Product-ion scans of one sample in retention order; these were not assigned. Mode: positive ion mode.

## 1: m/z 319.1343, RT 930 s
93.033 9
120.037 4
161.961 4
171.167 3
186.119 9
192.227 9
200.131 8
214.784 4
240.025 18
242.167 3
260.298 5
261.125 4
264.294 6
273.885 15
275.169 20
278.833 4
284.136 13
288.208 3
289.972 10
302.120 100
303.199 21
305.706 10

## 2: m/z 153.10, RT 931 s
64.958 9
81.116 7
82.904 47
83.871 9
93.047 12
94.953 7
107.041 5
110.960 8
124.967 15
135.033 100
135.950 36

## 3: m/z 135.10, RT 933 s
78.953 5
90.000 2
93.126 3
102.926 100
106.944 18

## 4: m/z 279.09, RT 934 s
148.839 31
163.210 1
173.075 2
185.946 3
200.883 100
204.894 37
211.083 2
219.049 4
222.893 4
232.965 5
237.163 2
243.157 4
246.973 29
261.067 11

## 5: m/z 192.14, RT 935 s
98.042 4
113.933 1
116.060 2
118.914 21
135.946 3
148.054 2
149.981 1
155.952 17
159.987 5
163.849 2
174.051 100
174.811 3

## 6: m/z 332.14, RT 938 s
190.951 3
202.957 4
224.864 3
240.149 4
242.171 9
261.234 2
262.035 3
269.045 3
273.320 3
274.002 2
276.104 2
282.103 2
284.992 15
285.982 100
288.125 2
290.216 4
297.218 2
299.678 2
303.836 6
314.149 16
315.063 4
323.190 6

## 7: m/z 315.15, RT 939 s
114.856 5
128.982 5
153.967 38
157.122 2
169.992 86
174.949 49
199.201 2
218.853 3
225.050 10
229.179 3
237.094 3
239.155 3
243.215 3
245.022 3
251.151 6
255.247 3
268.977 100
278.913 4
283.088 10
285.217 2
286.971 10
297.197 24

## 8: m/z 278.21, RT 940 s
122.997 4
139.970 5
141.040 5
152.951 4
162.848 6
181.782 4
187.947 5
200.993 100
204.037 7
205.172 7
209.911 20
214.090 9
219.951 5
224.192 4
232.066 10
233.140 4
236.078 23
245.995 21
247.962 6
249.215 25
259.941 26
260.872 8

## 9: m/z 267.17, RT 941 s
110.867 8
131.047 6
141.898 7
154.803 8
160.830 6
170.937 12
192.881 9
195.092 6
204.139 8
205.041 5
208.988 6
211.038 27
218.911 5
223.080 6
223.994 5
225.070 34
231.022 6
234.872 33
237.018 7
238.919 7
249.156 100
252.290 8

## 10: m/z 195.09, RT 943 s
88.982 33
96.939 17
106.888 5
110.105 2
120.947 4
124.058 2
124.997 10
126.840 3
130.958 3
132.960 35
135.093 11
135.890 5
137.986 100
138.869 5
150.962 19
153.014 15
158.999 4
162.832 94
167.048 21
175.197 2
176.924 82
180.024 6

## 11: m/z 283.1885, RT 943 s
124.883 28
144.847 4
160.900 23
171.037 6
184.791 6
186.916 16
189.031 5
197.097 4
201.122 8
207.071 6
210.936 7
222.851 100
224.912 12
239.045 11
241.096 22
242.947 18
248.978 14
252.973 16
257.059 19
259.020 5
267.053 57
268.061 5

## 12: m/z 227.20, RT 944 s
69.972 10
82.893 24
98.061 9
101.052 11
109.011 19
112.010 13
124.909 17
126.996 13
129.045 12
143.113 12
157.058 45
158.799 29
171.068 52
180.966 12
183.959 18
185.038 38
191.134 16
194.986 65
196.150 10
197.123 16
199.073 14
208.951 100

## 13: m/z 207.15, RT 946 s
71.924 17
72.879 8
88.871 43
101.030 5
116.981 12
128.897 11
130.982 15
132.981 65
136.966 7
145.045 39
146.941 10
149.027 10
150.886 100
160.936 9
162.102 5
162.978 6
164.898 19
175.028 18
178.882 13
189.007 85
190.024 9
191.928 5

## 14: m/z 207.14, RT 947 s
73.001 5
88.961 41
117.118 3
119.022 7
129.002 11
130.999 17
132.020 5
132.915 68
136.995 6
138.947 3
144.970 33
146.957 8
149.051 10
150.888 100
161.096 11
162.916 5
165.042 45
175.011 38
179.046 17
188.869 81
189.912 4
192.113 10

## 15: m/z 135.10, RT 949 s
102.958 100
106.975 12
116.934 11

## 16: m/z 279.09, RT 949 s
148.877 36
193.133 1
200.893 100
204.052 2
204.817 40
218.924 3
222.907 2
233.089 6
243.122 2
246.900 38
261.148 15

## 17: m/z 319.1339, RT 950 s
107.039 14
124.114 14
125.931 57
162.957 18
166.146 10
168.190 10
191.122 12
192.086 11
194.909 45
221.982 20
235.229 17
249.014 21
256.137 56
263.074 20
263.760 24
274.098 38
276.275 9
288.119 18
292.092 52
297.224 26
302.076 100
304.970 9

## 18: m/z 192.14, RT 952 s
97.973 2
116.033 3
118.940 16
127.981 2
135.039 1
135.991 3
138.125 1
150.044 1
155.944 14
159.988 4
174.009 100
174.890 5

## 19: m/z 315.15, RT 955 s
111.142 4
113.022 4
114.925 6
153.921 46
169.931 93
174.801 8
186.952 4
225.114 14
227.000 3
232.167 2
237.047 2
241.081 6
243.176 4
250.891 6
255.119 6
259.093 5
269.050 100
279.051 11
282.924 20
297.150 46
298.102 4
300.752 3

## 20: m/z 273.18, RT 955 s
137.030 3
157.032 2
161.124 3
173.075 2
175.165 3
188.067 3
190.997 3
199.166 2
200.179 4
201.149 3
202.960 3
213.062 4
215.061 9
217.096 12
225.119 2
227.046 24
229.057 18
231.148 5
241.100 20
243.231 6
244.987 4
255.104 100

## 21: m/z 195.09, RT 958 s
70.009 5
80.987 5
88.886 17
97.070 4
107.067 5
109.954 5
110.915 4
120.955 8
124.985 7
133.058 18
135.047 6
135.932 5
137.000 4
137.958 100
148.988 23
149.948 3
151.064 17
153.016 9
162.832 95
167.090 4
176.866 82
177.955 4

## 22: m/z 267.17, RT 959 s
151.161 16
154.922 16
160.932 9
164.167 7
173.000 10
175.115 5
180.919 6
182.107 10
193.081 5
195.176 5
206.963 21
209.075 6
210.976 53
217.126 16
221.143 40
222.955 7
225.079 22
235.018 19
236.868 23
249.109 100
250.839 32
252.051 16

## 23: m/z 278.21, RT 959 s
106.881 1
143.143 2
196.039 2
199.188 5
200.960 100
207.220 2
210.041 64
214.951 8
218.125 1
221.791 2
232.236 4
233.148 4
234.204 3
234.794 3
236.116 13
245.956 27
248.979 5
250.029 6
259.874 40
260.830 39

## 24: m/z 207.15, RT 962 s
72.948 6
88.884 28
101.080 5
104.857 4
106.974 3
116.944 4
129.041 7
130.956 15
132.889 43
134.980 3
136.989 8
138.916 7
144.957 20
146.891 10
149.021 6
151.000 100
161.034 6
163.042 2
164.984 14
174.859 17
179.035 9
189.091 49

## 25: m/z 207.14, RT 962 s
71.981 12
72.975 10
88.967 34
100.972 6
116.920 7
122.986 6
128.949 8
130.899 10
132.918 61
136.949 8
139.037 6
145.064 23
147.000 17
148.957 6
151.006 100
160.999 13
163.044 5
164.928 22
174.857 30
178.822 11
188.991 63
191.966 6

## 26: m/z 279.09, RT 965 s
122.964 1
136.953 1
140.945 2
151.193 2
163.064 2
164.845 2
173.061 3
180.920 2
185.901 2
197.034 2
200.924 100
211.027 4
219.041 4
222.937 6
230.991 2
232.951 4
235.983 2
237.043 4
243.056 2
246.903 58
251.102 3
261.155 16

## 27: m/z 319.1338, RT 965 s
96.896 7
125.976 24
159.904 6
187.968 5
197.976 10
199.195 5
214.811 8
216.095 6
234.191 13
242.038 6
245.988 8
256.177 5
256.876 5
257.754 7
263.031 5
274.137 14
275.268 12
277.202 19
281.791 5
288.138 29
302.057 100
303.039 26

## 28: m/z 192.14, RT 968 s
97.971 1
116.029 4
118.843 17
127.962 1
134.048 1
136.029 2
156.015 15
159.885 9
164.178 1
173.995 100
174.908 4

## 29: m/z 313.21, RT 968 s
144.978 28
149.021 11
182.953 16
183.830 17
195.030 11
198.951 21
204.888 34
207.184 14
225.256 8
239.092 12
249.050 13
253.064 19
255.039 13
267.162 36
268.245 6
269.144 27
270.983 6
276.996 9
280.990 31
285.293 6
295.104 100
295.936 12

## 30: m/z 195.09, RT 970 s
80.941 3
89.018 13
109.974 4
111.079 3
121.039 1
124.946 3
127.057 2
130.857 3
132.836 11
135.086 17
135.865 2
136.912 11
137.913 87
138.862 2
141.949 2
148.906 8
153.054 4
158.959 4
162.849 100
167.019 6
175.031 3
176.972 59

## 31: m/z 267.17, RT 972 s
98.920 19
146.919 8
154.922 23
170.030 7
173.144 7
179.080 8
180.999 9
185.175 13
189.973 10
197.015 7
206.977 13
209.171 17
210.853 64
221.099 19
223.046 12
224.168 8
224.903 25
231.147 18
234.947 23
237.121 13
249.047 100
250.161 14

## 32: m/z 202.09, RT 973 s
83.917 1
100.877 2
102.074 13
107.034 3
118.864 3
120.000 1
122.042 2
123.032 2
131.953 16
141.867 2
143.000 2
145.924 100
151.951 2
156.133 2
156.965 2
159.966 5
167.079 6
169.976 26
171.862 2
183.875 22
184.942 64

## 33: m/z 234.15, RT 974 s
90.951 1
119.054 4
120.140 3
145.025 1
145.987 9
147.935 10
149.908 2
159.978 6
163.181 2
171.077 1
174.091 1
175.144 4
175.995 6
177.877 2
180.863 1
188.059 12
190.082 3
201.968 4
206.025 5
216.099 17
216.920 100
219.074 2

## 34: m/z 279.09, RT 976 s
125.057 1
148.889 100
150.062 2
163.080 1
167.008 2
173.013 2
185.776 1
191.028 2
195.090 3
200.944 100
209.182 4
219.087 5
223.033 12
229.170 2
233.011 8
236.896 2
243.107 5
247.010 48
251.011 3
261.170 18

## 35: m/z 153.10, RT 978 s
83.066 12
95.059 4
106.881 2
107.917 1
111.103 12
120.842 100
124.949 6
135.010 19
136.017 9
138.906 4

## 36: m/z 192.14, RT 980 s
98.036 2
109.101 1
114.018 1
116.020 5
118.980 19
135.944 1
138.094 1
156.164 12
159.844 11
164.126 3
174.024 100
174.828 2

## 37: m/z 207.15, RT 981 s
71.952 19
72.992 4
86.898 3
88.974 30
123.021 5
129.136 12
130.996 17
132.890 63
137.037 4
139.044 5
144.914 34
147.064 8
149.053 5
150.921 100
161.020 6
162.055 3
163.855 3
165.053 22
174.948 29
176.979 5
179.039 8
188.953 54

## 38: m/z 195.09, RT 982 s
83.041 4
88.977 17
94.957 2
106.951 4
109.919 5
110.962 3
118.976 2
120.873 4
125.014 11
127.075 6
132.982 12
134.961 10
136.881 1
137.917 100
138.970 1
148.916 26
153.047 6
165.025 5
166.913 13
175.117 1
176.906 83
178.041 3

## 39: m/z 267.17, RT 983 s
98.960 11
122.948 6
132.839 6
147.118 6
150.865 8
154.881 24
173.010 8
175.080 7
189.034 9
190.953 9
197.147 5
208.245 10
210.926 59
220.982 13
224.178 7
224.841 13
231.181 9
234.880 34
236.834 12
239.084 8
249.063 100
252.036 7

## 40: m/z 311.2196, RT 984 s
144.878 22
182.985 7
186.815 8
189.115 12
198.844 9
204.848 32
207.089 10
217.076 7
225.188 20
227.066 8
237.062 7
250.281 6
251.221 10
253.074 81
267.057 27
269.306 11
271.164 16
277.094 20
281.048 57
284.906 26
295.030 100
296.268 9

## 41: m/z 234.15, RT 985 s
91.044 1
104.078 2
112.953 1
115.042 2
119.117 3
146.040 11
148.084 14
158.087 2
159.019 2
160.083 4
173.955 3
174.924 4
176.112 11
178.083 6
187.022 1
188.102 14
192.069 4
198.867 1
205.154 1
206.024 9
216.077 6
216.974 100

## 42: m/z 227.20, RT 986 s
108.986 7
121.095 4
122.888 4
127.017 5
129.101 6
157.091 20
158.863 29
162.941 5
165.005 16
166.938 9
168.912 4
171.051 45
173.045 6
180.860 5
183.964 18
184.968 32
191.058 11
195.038 49
196.051 6
199.068 6
208.963 100
209.954 7

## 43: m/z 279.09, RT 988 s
148.882 57
173.011 1
200.906 70
202.977 1
203.788 2
204.827 100
209.144 2
221.059 3
222.962 6
233.088 4
236.987 1
242.969 2
246.879 40
250.042 2
251.172 2
261.145 8
262.117 1

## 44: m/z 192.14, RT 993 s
83.062 1
98.024 2
114.003 1
115.913 3
118.909 21
133.119 2
136.052 2
150.127 1
156.104 15
159.835 9
163.997 1
174.008 100
174.984 5

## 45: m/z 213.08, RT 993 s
71.976 11
77.967 14
82.913 4
87.949 8
94.999 4
108.928 4
117.114 3
124.930 6
135.055 5
140.926 18
149.036 4
152.807 5
156.941 6
162.794 6
166.976 9
171.021 17
177.088 9
180.948 25
184.972 100
194.984 64
196.043 5
198.189 6

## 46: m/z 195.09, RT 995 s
97.036 3
98.958 3
109.997 4
111.008 6
121.062 5
122.959 6
124.877 3
133.070 16
134.980 14
135.909 8
136.962 3
137.947 100
139.079 3
149.008 17
151.029 12
152.888 11
158.893 3
164.978 3
167.125 12
177.043 86
177.855 4
180.953 3

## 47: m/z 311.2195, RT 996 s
90.988 9
144.950 68
148.970 22
161.206 9
182.991 10
193.178 12
201.154 26
205.042 32
206.993 17
211.033 12
225.009 38
239.087 14
253.158 34
257.090 15
266.976 53
269.092 29
271.196 21
281.183 52
285.035 19
295.178 100
295.974 32
299.263 9

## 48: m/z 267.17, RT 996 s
98.885 20
111.023 8
141.828 7
154.834 49
182.119 8
182.927 13
189.982 13
192.997 7
203.070 10
207.016 9
209.006 11
210.947 65
213.076 7
223.184 19
223.903 11
225.108 23
230.959 35
234.922 32
236.027 7
236.966 31
248.992 100
249.974 25

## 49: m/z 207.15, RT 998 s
71.889 11
88.997 32
90.879 4
108.957 3
128.915 10
131.006 9
132.928 57
135.015 6
136.996 9
138.889 4
144.969 35
147.072 8
149.005 5
150.997 100
161.031 11
162.103 3
163.049 11
165.088 13
170.983 5
174.888 24
178.977 4
189.033 46

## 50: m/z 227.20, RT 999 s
80.944 2
96.995 4
126.895 13
133.039 2
136.917 2
143.159 3
156.925 4
158.800 32
163.973 4
165.056 7
169.069 4
170.022 3
171.027 18
179.151 3
180.987 8
183.010 4
184.026 13
185.080 14
191.106 17
194.973 46
199.141 11
208.989 100

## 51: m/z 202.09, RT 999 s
84.038 9
101.871 50
108.864 10
113.966 11
123.946 28
127.111 16
132.032 63
136.083 5
141.938 73
147.058 12
157.847 15
159.087 29
160.092 37
163.917 4
165.949 18
167.083 10
169.989 95
183.851 100
185.156 99

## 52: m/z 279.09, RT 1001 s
148.882 69
166.983 2
173.033 1
185.976 1
187.088 1
200.893 100
204.758 90
219.071 8
222.939 6
233.080 6
235.091 2
237.175 2
243.071 1
246.952 39
261.116 9
262.031 1

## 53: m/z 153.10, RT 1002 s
82.867 5
92.917 2
95.048 15
96.989 7
108.957 20
110.037 7
111.121 10
124.875 5
134.943 100
136.005 8
138.926 29

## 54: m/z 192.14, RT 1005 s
98.015 6
110.086 1
116.053 5
118.883 21
134.100 2
136.043 2
147.841 1
156.012 18
159.965 10
173.976 100
174.941 4

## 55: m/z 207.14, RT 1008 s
71.973 14
72.914 5
88.970 35
95.087 5
100.896 4
106.968 5
116.991 11
119.008 4
129.014 9
131.160 9
131.890 6
133.009 56
136.894 6
144.940 27
146.922 3
148.888 9
150.932 100
160.878 8
165.002 21
170.953 3
174.831 42
188.940 55

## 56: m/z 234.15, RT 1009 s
96.046 1
106.916 1
120.006 4
135.009 1
146.047 3
147.970 11
158.031 1
159.901 5
173.113 1
174.109 2
176.054 2
177.912 3
187.914 9
190.243 3
191.942 3
201.885 6
206.048 12
215.976 8
216.939 100

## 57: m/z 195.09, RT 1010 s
88.969 11
109.004 2
110.980 2
125.025 1
130.927 4
132.996 4
134.979 4
135.971 5
136.949 5
137.964 43
148.918 8
151.031 4
158.865 4
162.794 100
163.961 1
166.924 8
176.960 47
185.980 2

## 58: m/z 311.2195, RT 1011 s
110.995 11
144.995 30
148.991 17
163.068 15
172.956 17
195.038 19
198.797 33
204.827 79
207.233 37
213.003 27
225.059 39
240.991 16
252.973 22
255.253 11
257.209 44
263.212 21
267.186 88
277.284 15
281.168 55
285.001 36
294.923 100
296.210 12

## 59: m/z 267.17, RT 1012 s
116.877 10
119.038 10
132.915 47
154.940 20
161.118 14
166.856 17
175.161 16
188.052 9
190.026 17
195.092 17
197.040 10
206.999 13
208.981 26
210.888 50
221.049 20
223.201 6
224.975 18
231.143 6
234.951 27
236.929 10
249.156 100
250.099 9

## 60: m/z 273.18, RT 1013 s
92.931 3
146.891 8
161.093 3
171.803 7
187.986 6
197.201 5
198.810 5
200.013 3
201.159 3
203.043 10
204.863 14
208.846 2
212.961 2
217.078 18
227.102 37
228.882 4
231.092 4
240.865 13
243.891 3
245.098 24
254.071 3
255.092 100

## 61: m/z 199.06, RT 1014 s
71.971 9
96.922 4
99.873 4
108.849 7
111.029 18
124.851 33
125.938 100
134.906 12
137.158 5
138.998 4
140.942 6
142.098 8
142.944 14
149.084 6
152.930 4
154.852 16
156.961 8
163.146 4
166.850 51
170.970 29
180.938 68
182.127 7

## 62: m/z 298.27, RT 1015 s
130.986 8
159.000 1
184.031 3
185.072 3
206.216 2
221.135 5
221.962 2
235.983 7
240.110 3
250.951 4
251.948 46
253.085 7
253.862 2
254.868 4
262.111 9
262.926 3
266.148 7
269.278 2
279.994 100
281.195 24

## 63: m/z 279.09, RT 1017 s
148.830 68
173.040 2
200.952 100
204.772 94
219.031 3
222.998 5
232.962 3
237.048 3
243.171 2
246.971 38
261.073 11

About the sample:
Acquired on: LTQ Orbitrap XL
Study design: Non-target screening of polar organic contaminants in Swiss wastewater effluent using high resolution MS/MS.
Preparation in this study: LC-HRMS/MS on LTQ Orbitrap XL, positive electrospray ionization mode.
Material: wastewater effluent
Method: positive mode, LTQ Orbitrap XL
Project: Characterising Swiss Wastewater with HR-MS/MS 2014
MassIVE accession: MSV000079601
